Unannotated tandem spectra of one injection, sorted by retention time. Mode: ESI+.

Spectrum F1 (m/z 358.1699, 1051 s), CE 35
masses = [114.8857,208.8326,226.0978,258.0001,258.8548,294.8875,339.7325,340.6528];
heights = [6,9,3,3,23,100,11,77];

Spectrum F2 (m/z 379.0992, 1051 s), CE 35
masses = [131.0948,201.0745,218.9995,232.9973,246.9430,248.9779,275.1321,277.1594,291.0388,292.1326,299.9478,319.0456,321.0073,334.9599,336.0806,337.0870,345.0548,362.9545];
heights = [6,23,21,4,6,4,4,5,11,4,5,21,4,14,5,9,24,100];

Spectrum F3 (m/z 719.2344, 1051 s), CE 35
masses = [456.1088,485.2363,496.9763,519.1356,584.9020,589.0828,596.7416,614.9768,621.1235,665.3932,701.3178];
heights = [16,20,20,13,50,35,13,49,35,27,100];

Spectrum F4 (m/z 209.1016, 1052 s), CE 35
masses = [109.0325,145.0201,148.9079,162.8856,165.1156,168.0081,177.0745,181.0571,185.9986,191.0568,192.8939];
heights = [4,10,4,100,6,20,4,9,4,34,7];

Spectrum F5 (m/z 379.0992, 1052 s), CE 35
masses = [143.9516,148.9376,180.9971,182.8460,196.7921,217.2117,230.9047,247.2093,249.0862,254.9438,264.9860,273.8887,275.1462,277.0203,280.9453,289.1032,290.1043,290.9670,297.1316,300.9344,303.1048,313.0919,319.2159,321.9476,323.2671,333.1528,338.0649,342.1826,343.1861,346.8180,349.2081,361.2635];
heights = [3,5,63,6,3,14,17,19,6,4,4,7,6,9,4,31,6,24,4,7,8,45,14,18,4,28,3,9,18,10,25,100];

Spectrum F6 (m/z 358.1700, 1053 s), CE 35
masses = [114.9142,208.9379,226.0891,257.8114,258.7887,276.9887,295.0382,314.3657,339.8407,340.7067];
heights = [6,16,3,4,39,4,93,3,28,100];

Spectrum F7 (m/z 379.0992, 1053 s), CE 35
masses = [201.0106,219.0061,276.9757,291.0262,300.3036,316.1500,319.0132,335.1634,336.6706,344.9961,362.9920,365.9791];
heights = [28,29,7,8,5,6,18,9,11,26,100,3];

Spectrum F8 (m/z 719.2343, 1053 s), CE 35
masses = [289.8741,379.3208,420.9097,437.3458,477.2655,511.1589,545.5090,571.3005,585.2439,615.0437,621.1313,700.3663];
heights = [67,27,27,45,43,72,23,20,50,100,42,80];

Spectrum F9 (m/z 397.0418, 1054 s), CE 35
masses = [216.8955,234.9574,248.9295,261.0027,262.9918,273.0875,280.8764,289.1270,291.0421,306.9446,308.9515,332.9413,335.0443,336.8834,351.0172,360.3552,361.1440,366.1396,367.1695,379.0846];
heights = [3,4,42,46,59,9,36,8,4,100,11,4,60,4,48,4,6,6,5,67];

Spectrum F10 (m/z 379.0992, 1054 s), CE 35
masses = [120.9523,152.9166,180.7946,187.1927,203.0397,211.8884,217.2381,235.0598,239.2469,240.9091,251.2643,262.7432,273.1246,275.0796,279.1314,282.1706,289.2189,291.2327,297.0952,299.2920,304.2016,316.2166,319.0134,330.0699,331.9258,333.0386,334.1206,335.2661,339.3211,343.2409,346.9160,351.3677,360.1728,361.0996,363.3801,370.4340];
heights = [5,4,40,8,14,12,19,13,5,22,22,17,16,9,15,21,33,27,4,11,18,22,35,14,5,40,6,28,8,21,5,4,20,100,7,32];

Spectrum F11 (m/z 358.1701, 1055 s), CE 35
masses = [114.9480,150.0420,208.9273,258.2656,258.9316,293.3333,295.0718,340.1143,340.7290];
heights = [7,4,15,6,36,5,90,10,100];

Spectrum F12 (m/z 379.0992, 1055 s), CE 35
masses = [131.1473,201.0211,219.0616,251.0988,275.1018,277.0782,290.9484,319.0963,321.0080,334.0616,334.9905,336.0302,337.0913,345.0743,361.7861,363.0310];
heights = [5,25,32,3,3,6,12,11,4,4,5,4,6,23,4,100];

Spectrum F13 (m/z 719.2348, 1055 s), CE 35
masses = [397.3421,465.2585,507.5226,553.2653,584.7654,589.3868,620.8994,628.6185,659.0233,701.1794];
heights = [85,36,29,53,26,49,38,22,100,65];

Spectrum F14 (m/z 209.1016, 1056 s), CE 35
masses = [144.9979,149.0767,162.9326,166.9380,167.9642,176.9660,180.9291,191.0711,192.9095,194.2486];
heights = [10,5,100,4,23,5,7,53,8,3];

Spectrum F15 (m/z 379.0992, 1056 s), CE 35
masses = [168.8037,181.0535,202.0766,215.9409,231.0333,247.0957,249.1522,259.1314,265.0630,272.7047,274.9754,276.8335,284.2218,289.1149,290.9205,305.0695,310.1259,313.0482,313.8440,318.0922,319.0482,329.1833,331.0239,333.1087,337.2734,342.3284,360.0647,361.2199,362.1933];
heights = [6,50,18,31,51,36,26,15,89,25,16,19,12,91,50,21,34,85,7,24,62,8,21,62,5,10,7,100,27];

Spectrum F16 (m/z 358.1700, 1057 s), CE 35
masses = [114.9692,150.0582,178.8543,208.8371,241.0106,257.9585,258.7303,294.3218,295.0448,339.7630];
heights = [9,3,6,18,3,5,38,31,100,16];

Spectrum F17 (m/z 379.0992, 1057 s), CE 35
masses = [131.0603,200.9969,219.0337,232.1647,247.1581,256.2444,291.0392,292.6831,319.0833,335.3437,337.1476,345.2076,363.0843];
heights = [5,24,21,3,10,3,11,4,9,6,4,10,100];

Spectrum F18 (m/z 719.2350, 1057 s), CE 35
masses = [333.1374,395.3917,437.0602,548.5198,554.7478,556.8897,613.0286,615.3179,621.3142,675.4606,701.2092];
heights = [26,22,16,34,58,100,13,19,23,17,36];

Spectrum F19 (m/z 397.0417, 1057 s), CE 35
masses = [198.8305,249.0207,260.9424,262.9362,272.9961,277.0959,278.9482,280.8761,289.0999,291.0316,306.9333,309.0278,315.0654,333.1190,334.9865,337.2120,350.9983,352.9102,360.8464,367.1360,378.9702];
heights = [3,45,54,54,10,4,5,42,5,4,100,13,3,5,68,3,56,4,8,5,79];

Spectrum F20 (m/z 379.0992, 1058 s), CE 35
masses = [129.0939,170.9426,173.1155,179.9305,181.1100,182.0090,196.9977,230.8559,247.2836,254.9280,263.1236,276.9947,288.9001,290.8886,314.0835,319.1754,333.1834,349.0440,350.4042,351.2843,360.2017,361.1054,367.3161,369.7604];
heights = [4,6,11,4,39,8,9,11,31,7,5,16,21,13,22,12,20,5,13,4,20,100,29,8];

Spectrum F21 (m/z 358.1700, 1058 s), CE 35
masses = [115.0389,209.0198,258.0080,258.8113,295.0845,339.8397];
heights = [7,14,4,38,100,26];

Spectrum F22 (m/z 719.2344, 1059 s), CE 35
masses = [395.3270,482.1859,510.9595,527.1484,585.1385,589.1475,615.0141,630.2618,701.5696];
heights = [14,24,100,7,35,18,13,20,13];

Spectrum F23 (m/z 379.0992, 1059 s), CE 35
masses = [131.0163,201.0011,219.0360,245.1957,246.9479,274.6936,276.9799,290.9613,316.0716,319.1237,321.0044,335.1147,337.0771,345.1208,349.2287,363.0986,365.2094];
heights = [3,34,22,6,9,5,5,8,9,23,4,14,9,27,3,100,3];

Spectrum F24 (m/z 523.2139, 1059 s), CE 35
masses = [164.9936,182.1006,183.0617,353.2873];
heights = [20,3,100,3];

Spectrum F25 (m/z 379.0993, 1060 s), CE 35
masses = [144.8839,152.9961,181.1123,182.1071,217.0996,230.9585,235.1584,247.0015,263.2668,275.2219,277.0916,289.2604,291.0500,301.2615,307.0910,317.2157,331.2965,333.2203,335.0857,337.1558,338.3364,351.4110,361.0497,362.0565,363.1548];
heights = [12,13,70,17,4,35,5,52,5,12,61,32,14,18,4,7,8,33,27,19,13,27,100,7,13];

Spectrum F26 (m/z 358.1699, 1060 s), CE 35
masses = [115.0107,209.0525,294.2027,294.9599,339.7615,340.6731];
heights = [6,8,17,100,14,93];

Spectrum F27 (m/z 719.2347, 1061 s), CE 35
masses = [396.0709,449.1697,557.2404,585.1793,615.0561,621.0818,683.2887,698.9350];
heights = [58,51,30,47,29,26,100,43];

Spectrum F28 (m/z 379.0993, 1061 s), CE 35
masses = [200.9294,219.0855,247.1524,275.0035,277.1235,291.0887,319.1207,334.8035,337.2011,344.8341,363.1761];
heights = [23,32,6,5,4,14,29,11,15,5,100];

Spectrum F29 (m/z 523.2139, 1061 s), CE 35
masses = [165.0430,183.0793,315.0400,505.0272];
heights = [11,100,3,4];

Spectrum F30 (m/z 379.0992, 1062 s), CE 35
masses = [131.0096,160.9240,180.9590,182.7967,217.0558,231.1289,247.2261,248.0681,262.0267,274.8337,277.1991,288.9814,289.9951,291.0350,301.0665,315.1159,316.8804,319.1124,330.1624,331.1530,333.2750,335.2075,337.3449,343.1341,361.0919,362.0755,369.1620,369.9057];
heights = [5,7,31,18,21,27,20,5,9,28,34,23,3,14,23,3,3,27,9,15,75,11,12,26,100,9,8,7];

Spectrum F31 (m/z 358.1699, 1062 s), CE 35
masses = [114.9773,150.0745,178.8122,208.8868,258.1483,258.8286,295.0640,339.9920,340.7293];
heights = [8,4,4,16,4,37,100,28,96];

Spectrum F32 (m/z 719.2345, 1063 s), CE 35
masses = [377.1214,437.1285,445.4039,511.0866,527.0903,585.1773,587.4481,621.0589,622.9603,695.1778,700.9827];
heights = [31,24,20,24,60,43,11,39,52,9,100];

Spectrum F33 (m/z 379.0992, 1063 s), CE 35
masses = [201.0709,219.0801,247.0319,290.9877,316.2040,319.1343,320.8461,335.1470,337.1086,345.0767,363.1245,371.2578];
heights = [27,25,7,9,9,31,5,5,8,20,100,4];

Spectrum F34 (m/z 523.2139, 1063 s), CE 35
masses = [165.0228,183.0734,315.1975];
heights = [18,100,5];

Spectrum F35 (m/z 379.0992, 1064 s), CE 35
masses = [148.9293,180.9206,181.9601,212.8215,243.1482,247.1853,254.8594,263.2075,276.2981,277.1657,289.1121,290.2254,297.9918,317.1512,319.1234,331.2225,333.1290,335.1771,337.1760,342.9974,347.1247,349.0146,351.1446,361.0899];
heights = [42,65,24,28,25,8,20,19,21,39,100,16,46,29,74,39,85,21,29,51,51,14,10,99];

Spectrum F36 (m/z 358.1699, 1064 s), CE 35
masses = [114.8744,208.8255,258.7955,294.3646,294.9715,339.8726,340.6867];
heights = [5,11,36,17,100,17,87];

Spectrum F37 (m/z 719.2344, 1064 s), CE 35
masses = [410.7549,437.0286,465.0580,496.9880,524.8791,526.8234,543.1987,547.7291,585.0396,615.0142];
heights = [44,44,41,16,32,13,30,26,23,100];

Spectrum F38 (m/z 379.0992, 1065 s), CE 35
masses = [131.1398,183.1049,201.0583,219.0428,247.0979,249.0651,276.9893,290.7344,291.7297,293.0328,319.0598,335.1948,337.0800,345.0953,362.9669,372.2797];
heights = [5,4,38,24,8,4,8,8,5,7,17,6,9,23,100,4];

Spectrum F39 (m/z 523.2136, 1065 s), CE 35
masses = [165.0550,183.0600,315.1262,425.0414];
heights = [15,100,4,4];

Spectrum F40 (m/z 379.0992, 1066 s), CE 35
masses = [159.0081,175.0723,181.9332,199.2007,214.0237,228.9677,231.1968,242.9913,247.1346,263.1030,267.2439,274.8410,277.0839,281.0644,287.0288,289.1032,299.1475,301.2736,307.0583,313.1315,321.0392,324.3658,332.9531,333.9268,335.1432,343.2992,349.1989,360.3737,361.1778];
heights = [5,3,16,10,15,13,45,6,11,20,5,8,13,12,13,29,11,5,8,8,10,8,52,14,28,6,22,83,100];

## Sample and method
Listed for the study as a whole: Petroselinum crispum, blank sample
MS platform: LTQ-FT (Thermo Fisher Scientific)
Run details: treatment: cultivation shelf grown, 15N labeled; cultivar: Paramount; tissue: shoot; organism: Petroselinum crispum
Study: LC-MS analysis of parsley
